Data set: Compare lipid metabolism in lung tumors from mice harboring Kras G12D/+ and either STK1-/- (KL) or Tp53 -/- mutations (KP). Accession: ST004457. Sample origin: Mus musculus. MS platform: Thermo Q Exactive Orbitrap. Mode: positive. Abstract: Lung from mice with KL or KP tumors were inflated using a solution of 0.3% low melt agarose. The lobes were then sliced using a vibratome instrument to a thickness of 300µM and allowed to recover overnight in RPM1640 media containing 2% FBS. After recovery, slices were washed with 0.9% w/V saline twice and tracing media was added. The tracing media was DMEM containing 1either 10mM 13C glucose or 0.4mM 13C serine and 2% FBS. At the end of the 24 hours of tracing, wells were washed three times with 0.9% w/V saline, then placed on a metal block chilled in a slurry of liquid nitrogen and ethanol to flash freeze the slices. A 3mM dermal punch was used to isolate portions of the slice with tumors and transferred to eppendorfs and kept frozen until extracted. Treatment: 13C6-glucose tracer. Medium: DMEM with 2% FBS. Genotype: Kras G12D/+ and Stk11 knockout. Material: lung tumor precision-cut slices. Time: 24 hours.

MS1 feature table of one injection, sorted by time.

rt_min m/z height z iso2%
11.22 746.533 9.7e5 - -
11.22 763.559 7.1e5 - -
11.22 830.553 7.7e6 1 -
11.22 654.544 6.0e6 1 14
11.22 1636.089 3.5e6 1 64
11.22 774.563 3.4e6 1 -
11.22 914.573 2.9e6 1 -
11.22 738.505 1.5e6 - -
11.22 723.584 1.2e6 - -
11.22 930.841 1.2e6 1 -
11.22 795.562 1.1e6 - -
11.22 663.479 9.6e5 - -
11.22 1653.114 8.0e5 1 -
11.22 847.568 6.8e5 - -
11.22 934.612 6.8e5 - -
11.23 1477.047 6.7e6 1 42
11.23 852.553 5.6e6 1 -
11.23 1432.037 4.5e6 1 -
11.23 931.600 3.9e6 1 -
11.23 809.563 2.2e6 - -
11.23 810.566 1.9e6 - -
11.23 827.663 1.8e6 - -
11.23 833.563 1.4e6 1 -
11.23 933.546 8.1e5 - -
11.23 826.758 7.3e5 - -
11.23 735.544 6.9e5 - -
11.23 886.550 6.9e5 - -
11.24 928.832 4.5e6 - -
11.24 662.475 1.4e6 - -
11.24 641.581 9.4e5 - -
11.24 885.607 9.2e5 - -
11.24 636.564 6.9e5 - -
11.25 1456.036 3.1e6 1 -
11.25 750.504 2.4e6 1 -
11.25 782.569 2.3e6 1 -
11.25 745.578 2.2e6 1 -
11.25 739.558 2.2e6 - -
11.25 910.610 2.0e6 1 37
11.25 822.744 1.4e6 - -
11.25 737.552 1.3e6 - -
11.25 1591.078 1.2e6 1 45
11.25 896.594 1.1e6 1 50
11.25 639.574 1.1e6 - -
11.25 644.591 9.2e5 - -
11.26 1774.121 3.2e6 1 65
11.26 741.564 3.2e6 1 104
11.26 866.573 3.2e6 1 27
11.26 740.562 2.2e6 - -
11.26 736.547 1.4e6 - -
11.26 1615.082 1.4e6 1 -
11.26 640.577 1.2e6 - -
11.26 919.640 9.3e5 - -
11.26 1750.122 9.1e5 1 76
11.26 916.630 8.2e5 - -
11.26 643.588 8.1e5 - -
11.26 890.816 7.8e5 - -
11.26 603.293 7.7e5 - -
11.26 917.634 7.6e5 - -
11.26 1791.147 7.2e5 - -
11.27 824.751 5.3e6 1 -
11.27 822.563 5.0e6 1 -
11.27 693.600 4.1e6 1 -
11.27 909.546 3.5e6 1 -
11.27 883.600 3.3e6 - -
11.27 734.568 1.6e6 - -
11.27 831.775 1.3e6 - -
11.27 832.778 1.2e6 - -
11.27 583.323 1.1e6 - -
11.27 810.608 1.0e6 - -
11.27 828.667 8.9e5 - -
11.27 638.571 8.3e5 - -
11.27 1664.110 7.2e5 - -
11.28 929.835 3.0e6 - -
11.28 833.782 1.6e6 1 -
11.28 1662.102 1.3e6 - -
11.28 913.620 1.1e6 1 -
11.28 1481.068 1.1e6 - -
11.28 1779.139 8.6e5 - -
11.28 918.637 8.0e5 - -
11.28 620.566 3.9e6 1 -
11.28 832.565 1.4e6 - -
11.28 675.589 1.3e6 1 -
11.28 1792.151 9.1e5 - -
11.28 712.527 7.6e5 - -
11.29 820.738 5.4e6 1 -
11.29 791.581 2.3e6 - -
11.29 727.576 2.2e6 - -
11.29 809.605 1.9e6 - -
11.29 884.604 1.7e6 - -
11.29 642.584 1.0e6 - -
11.29 672.540 1.0e6 - -
11.29 649.401 9.3e5 1 -
11.29 1506.052 8.0e5 - -
11.30 766.538 3.5e6 1 -
11.30 787.567 1.9e6 1 103
11.30 835.788 1.6e6 1 68
11.30 699.546 1.3e6 - -
11.30 686.476 1.3e6 1 -
11.30 1663.106 1.1e6 - -
11.30 829.768 8.7e5 - -
11.30 1420.038 8.1e5 1 -
11.30 1620.106 7.8e5 - -
11.30 1686.103 7.1e5 1 -
11.31 823.548 6.5e6 1 16
11.31 828.553 5.9e6 1 -
11.31 846.594 2.7e6 1 -
11.31 707.573 1.4e6 - -
11.31 1482.052 1.4e6 1 -
11.31 786.563 1.1e6 - -
11.31 765.536 9.5e5 - -
11.31 800.520 8.1e5 - -
11.32 844.614 2.1e6 1 17
11.32 700.550 1.6e6 - -
11.32 760.201 1.5e6 1 -
11.32 706.568 1.1e6 - -
11.32 805.573 8.9e5 - -
11.32 1723.099 8.2e5 1 62
11.32 856.594 7.4e5 - -
11.32 874.665 7.4e5 - -
11.32 845.529 6.8e5 - -
11.33 1458.052 5.1e6 1 -
11.33 1422.053 2.5e6 1 36
11.33 520.508 1.3e6 - -
11.33 822.530 8.2e5 - -
11.33 902.817 7.5e5 - -
11.33 770.592 7.3e5 - -
11.33 1699.100 6.9e5 1 -
11.34 1508.066 3.3e6 1 -
11.34 763.567 2.9e6 - -
11.34 795.583 2.2e6 - -
11.34 762.563 1.8e6 - -
11.34 1553.080 1.8e6 1 70
11.34 743.542 1.7e6 1 -
11.34 1617.093 1.0e6 1 79
11.34 1446.052 8.1e5 1 -
11.34 771.595 7.5e5 - -
11.35 738.563 4.8e6 - -
11.35 747.594 3.6e6 1 -
11.35 1434.052 3.3e6 1 -
11.35 764.571 2.4e6 - -
11.35 1587.084 1.0e6 1 60
11.35 1566.074 7.4e5 - -
11.35 1635.083 6.9e5 - -
11.35 1484.068 7.7e6 1 -
11.35 839.556 5.5e6 1 18
11.35 1505.078 4.7e6 1 45
11.35 819.584 3.7e6 1 24
11.35 765.574 3.3e6 1 79
11.35 822.594 3.1e6 1 20
11.35 802.557 2.1e6 1 -
11.35 769.588 2.1e6 - -
11.35 1611.083 1.4e6 1 48
11.35 1489.085 1.2e6 - -
11.35 916.589 1.2e6 - -
11.35 1550.087 1.0e6 1 -
11.35 1542.073 8.3e5 - -
11.35 978.848 8.2e5 - -
11.35 618.585 8.2e5 - -
11.36 1463.078 7.2e6 1 32
11.36 798.594 5.5e6 1 18
11.36 913.580 4.6e6 1 24
11.36 742.537 3.9e6 - -
11.36 1529.078 3.6e6 1 46
11.36 813.573 3.3e6 1 -
11.36 736.490 2.2e6 1 -
11.36 797.530 2.1e6 1 -
11.36 662.511 1.8e6 1 -
11.36 821.531 1.3e6 - -
11.36 796.587 1.0e6 1 -
11.36 1575.093 7.4e5 - -
11.36 667.537 6.8e5 - -
11.37 737.561 6.6e6 - -
11.37 930.606 6.3e6 1 -
11.37 815.552 6.2e6 - -
11.37 656.560 2.6e6 1 -
11.37 933.616 1.8e6 1 -
11.37 736.584 1.4e6 1 -
11.37 776.521 1.4e6 - -
11.37 838.595 1.2e6 - -
11.37 620.592 9.6e5 - -
11.37 1567.076 8.8e5 - -
11.37 1475.119 8.4e5 - -
11.37 1648.079 7.9e5 - -
11.38 790.549 3.4e6 - -
11.38 796.549 2.4e6 1 -
11.38 655.557 1.1e6 - -
11.39 753.574 3.2e6 - -
11.39 810.563 6.8e5 - -
11.40 715.575 1.9e6 - -
11.40 715.502 1.6e6 1 -
11.41 712.491 4.9e6 1 13
11.41 791.552 2.5e6 - -
11.41 814.594 2.4e6 1 -
11.41 691.501 2.1e6 1 -
11.41 834.526 2.0e6 - -
11.41 826.594 1.6e6 1 -
11.41 1543.076 1.1e6 - -
11.41 784.629 7.4e5 1 -
11.41 830.771 6.8e5 - -
11.42 1534.084 5.4e6 1 -
